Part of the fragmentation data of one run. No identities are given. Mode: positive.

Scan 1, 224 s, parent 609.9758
{67.0502, 14} / {110.0407, 19} / {120.0485, 21} / {185.1376, 15} / {199.0861, 15} / {201.1017, 100} / {213.1070, 12} / {214.0978, 14} / {229.1001, 33} / {230.0558, 14} / {277.1323, 14} / {359.0946, 16} / {473.2570, 13} / {487.2511, 15}

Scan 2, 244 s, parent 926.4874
{118.0536, 6} / {134.9772, 7} / {230.1492, 7} / {235.0704, 6} / {246.1252, 6} / {379.2064, 7} / {614.3574, 6} / {714.8819, 6} / {784.4116, 6} / {867.4178, 6} / {921.5563, 6} / {922.0130, 100} / {923.0158, 30} / {924.0173, 12}

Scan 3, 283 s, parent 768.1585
{121.8428, 12} / {132.0752, 12} / {165.0775, 14} / {184.0494, 100} / {185.0530, 19} / {187.1209, 35} / {205.1744, 14} / {215.1159, 33} / {292.0807, 13} / {432.7225, 13} / {453.1638, 16} / {489.7652, 12} / {542.2902, 12} / {576.5010, 18}

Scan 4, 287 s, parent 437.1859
{80.9087, 14} / {98.9493, 12} / {111.0229, 10} / {176.0417, 12} / {182.9700, 13} / {185.0170, 12} / {214.0947, 16} / {214.9538, 10} / {295.1022, 10} / {299.1872, 12} / {303.1081, 37} / {303.1548, 11} / {379.1945, 15} / {437.1858, 100}

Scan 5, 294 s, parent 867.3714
{311.2409, 4} / {437.1825, 4} / {438.1898, 3} / {453.1613, 100} / {453.2239, 3} / {454.1644, 23} / {455.1611, 13}

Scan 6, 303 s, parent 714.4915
{119.0562, 5} / {184.0507, 6} / {211.1880, 3} / {252.2502, 4} / {265.2298, 3} / {282.2637, 100} / {283.2661, 17} / {284.2709, 4} / {300.2761, 14} / {301.2795, 3} / {437.1839, 3} / {438.1916, 3} / {479.2076, 3} / {575.4903, 3}

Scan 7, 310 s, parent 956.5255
{104.0742, 11} / {165.8936, 9} / {184.0491, 13} / {276.1947, 10} / {337.2614, 26} / {379.2685, 9} / {438.1823, 9} / {478.2811, 10} / {479.2868, 11} / {483.2383, 14} / {484.2536, 10} / {520.3352, 11} / {542.3163, 100} / {543.3210, 35}

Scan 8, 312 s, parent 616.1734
{132.0617, 9} / {193.9745, 10} / {339.2804, 40} / {340.2723, 13} / {343.1479, 9} / {355.2621, 9} / {437.1926, 16} / {438.1990, 9} / {511.2007, 9} / {546.2097, 10} / {557.1578, 40} / {558.1597, 25} / {614.1685, 13} / {616.1716, 100}

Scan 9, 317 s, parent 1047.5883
{207.9746, 2} / {339.2777, 100} / {340.2810, 22} / {341.2808, 4} / {352.2730, 3} / {419.2487, 2} / {496.3326, 2} / {506.2882, 2} / {524.2927, 27} / {525.2925, 6} / {526.2979, 4}

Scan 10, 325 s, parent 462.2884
{96.9968, 14} / {120.9343, 29} / {138.9517, 12} / {176.9675, 91} / {177.9702, 13} / {195.9818, 12} / {292.2746, 13} / {304.0452, 13} / {339.2761, 15} / {400.2260, 13} / {417.2261, 100} / {418.2331, 36} / {419.2440, 22} / {460.2684, 26}

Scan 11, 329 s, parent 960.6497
{104.0718, 18} / {184.0515, 17} / {339.2797, 9} / {438.2926, 8} / {480.3378, 58} / {481.3402, 15} / {482.3537, 32} / {496.3312, 9} / {504.3525, 6} / {522.3496, 100} / {523.3530, 29} / {524.3551, 8} / {544.3275, 13} / {545.3298, 7}

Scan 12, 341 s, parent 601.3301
{83.0480, 3} / {98.9484, 6} / {154.9830, 16} / {261.0253, 4} / {267.2536, 4} / {268.2553, 3} / {317.0473, 3} / {335.0636, 6} / {341.2938, 100} / {342.2958, 25} / {343.3038, 8} / {421.2599, 3} / {430.3204, 3} / {534.3714, 3}

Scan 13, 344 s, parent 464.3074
{85.0481, 26} / {123.0862, 22} / {169.0145, 23} / {177.0828, 22} / {207.1844, 22} / {242.2698, 22} / {292.2840, 100} / {293.2933, 33} / {301.1197, 22} / {310.2917, 39} / {312.3130, 25} / {315.2041, 21} / {391.2749, 22} / {423.1985, 20}

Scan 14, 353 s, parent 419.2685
{98.9494, 7} / {118.0536, 8} / {141.9373, 9} / {148.9993, 9} / {154.9821, 9} / {171.0409, 9} / {195.7813, 8} / {226.1314, 8} / {293.1181, 8} / {293.1556, 10} / {298.1086, 7} / {360.1801, 7} / {361.1693, 8} / {419.2679, 100}

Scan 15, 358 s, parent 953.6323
{427.2594, 5} / {445.2616, 24} / {446.2705, 7} / {447.2744, 7} / {466.3119, 6} / {488.3048, 100} / {488.3807, 5} / {489.3066, 31} / {490.3032, 7} / {528.2992, 5} / {572.3685, 5} / {707.4966, 5} / {782.5670, 6} / {808.5812, 5}

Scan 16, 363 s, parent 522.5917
{104.0716, 14} / {124.9685, 5} / {146.9580, 4} / {154.9837, 6} / {184.0500, 34} / {185.0556, 5} / {242.2668, 5} / {252.2513, 4} / {270.2566, 5} / {270.2971, 6} / {313.2589, 4} / {337.0948, 6} / {448.2645, 5} / {522.5909, 100}

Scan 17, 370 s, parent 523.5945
{89.0238, 25} / {98.9474, 7} / {130.0154, 6} / {133.0576, 19} / {177.0880, 16} / {184.0508, 50} / {270.2964, 20} / {283.2401, 8} / {327.1836, 21} / {339.2966, 8} / {341.2905, 14} / {518.3222, 7} / {521.3227, 8} / {523.5956, 100}

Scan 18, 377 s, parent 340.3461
{88.0398, 11} / {102.0916, 10} / {109.0686, 11} / {130.0972, 10} / {185.1012, 10} / {206.0957, 11} / {210.0736, 10} / {253.1302, 9} / {254.2670, 11} / {270.2962, 9} / {271.2678, 12} / {296.1427, 13} / {324.3586, 11} / {340.3451, 100}

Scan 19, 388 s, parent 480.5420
{84.9931, 7} / {88.0378, 6} / {95.0501, 6} / {98.9474, 7} / {185.1172, 6} / {210.0878, 6} / {254.2654, 8} / {256.2471, 7} / {283.2905, 6} / {308.2753, 7} / {312.3201, 10} / {330.2026, 6} / {478.4896, 6} / {480.5415, 100}

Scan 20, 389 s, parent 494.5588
{84.0423, 4} / {85.0600, 3} / {126.0599, 3} / {133.0676, 4} / {151.1304, 4} / {228.2078, 4} / {241.7870, 3} / {245.9286, 3} / {309.0887, 3} / {322.3349, 28} / {323.3376, 4} / {340.3442, 4} / {492.5511, 6} / {494.5578, 100}

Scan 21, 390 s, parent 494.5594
{147.0543, 2} / {154.9925, 2} / {165.0853, 2} / {217.0548, 3} / {248.0815, 2} / {270.3019, 5} / {322.3347, 9} / {323.3409, 7} / {345.1097, 3} / {420.3132, 2} / {476.3409, 4} / {483.8486, 3} / {492.5459, 3} / {494.5605, 100}

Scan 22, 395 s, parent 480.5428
{84.9895, 6} / {127.1183, 5} / {147.0545, 6} / {194.1712, 5} / {208.1099, 5} / {228.2154, 5} / {242.2603, 5} / {256.2424, 6} / {256.2870, 5} / {317.1910, 7} / {413.3192, 6} / {424.4879, 5} / {444.7990, 5} / {480.5412, 100}

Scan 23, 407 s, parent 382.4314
{110.9917, 11} / {142.9722, 11} / {149.0578, 11} / {151.9556, 11} / {156.1484, 12} / {157.1015, 11} / {158.1660, 9} / {171.0759, 9} / {185.1391, 10} / {215.0825, 10} / {242.2667, 14} / {324.3156, 9} / {365.3262, 11} / {382.4309, 100}

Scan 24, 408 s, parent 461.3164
{119.0517, 13} / {137.0760, 11} / {139.0456, 16} / {142.0653, 14} / {177.0643, 11} / {195.1115, 14} / {236.0347, 12} / {264.1924, 11} / {290.1001, 12} / {291.1135, 12} / {403.2128, 11} / {459.3214, 19} / {459.4651, 13} / {461.3165, 100}

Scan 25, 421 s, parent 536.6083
{98.9474, 7} / {104.0966, 7} / {124.9688, 8} / {184.0495, 13} / {269.0748, 8} / {270.2995, 8} / {281.2787, 14} / {282.2653, 18} / {284.2798, 10} / {299.2988, 7} / {362.3226, 7} / {493.5380, 10} / {520.5872, 9} / {536.6070, 100}

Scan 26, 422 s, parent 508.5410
{98.9514, 4} / {116.0765, 4} / {221.1219, 4} / {256.2456, 7} / {270.2967, 6} / {284.2821, 5} / {284.3354, 3} / {330.1593, 3} / {391.2042, 3} / {396.1940, 3} / {424.4468, 4} / {448.0330, 4} / {456.9429, 3} / {508.5398, 100}

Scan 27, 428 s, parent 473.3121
{249.0496, 31} / {250.0552, 6} / {250.0833, 3} / {281.1299, 3} / {291.1010, 3} / {305.1171, 67} / {306.1213, 16} / {306.1570, 4} / {361.1821, 100} / {362.1828, 26} / {363.1875, 4} / {417.1029, 3} / {417.2454, 20} / {418.2578, 9}

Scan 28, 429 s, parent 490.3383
{169.0017, 2} / {242.2643, 3} / {249.0510, 14} / {250.0541, 3} / {270.2975, 2} / {305.1160, 36} / {306.1205, 8} / {361.1828, 100} / {362.1845, 19} / {363.1884, 4} / {417.2474, 34} / {418.2503, 9} / {473.3123, 10} / {474.3179, 8}

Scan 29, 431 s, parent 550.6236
{142.9079, 7} / {144.0511, 7} / {196.1182, 6} / {207.0758, 7} / {264.2474, 9} / {330.1449, 6} / {376.3783, 11} / {476.4699, 6} / {489.7176, 6} / {527.2725, 7} / {533.2786, 6} / {534.5609, 8} / {534.6566, 6} / {550.6210, 100}

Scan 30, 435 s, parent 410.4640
{118.0559, 6} / {186.2011, 5} / {208.1731, 6} / {213.0666, 9} / {214.2407, 7} / {242.2613, 9} / {247.9880, 6} / {254.2321, 4} / {271.0517, 4} / {311.2708, 8} / {325.3512, 5} / {405.2117, 4} / {408.4717, 7} / {410.4623, 100}

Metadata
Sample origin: Homo sapiens
Mass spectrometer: maXis
Study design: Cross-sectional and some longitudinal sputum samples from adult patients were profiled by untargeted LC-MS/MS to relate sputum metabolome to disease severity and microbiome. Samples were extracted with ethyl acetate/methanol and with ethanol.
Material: sputum
Method: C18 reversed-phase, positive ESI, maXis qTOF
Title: Cross Sectional CF Sputum Samples
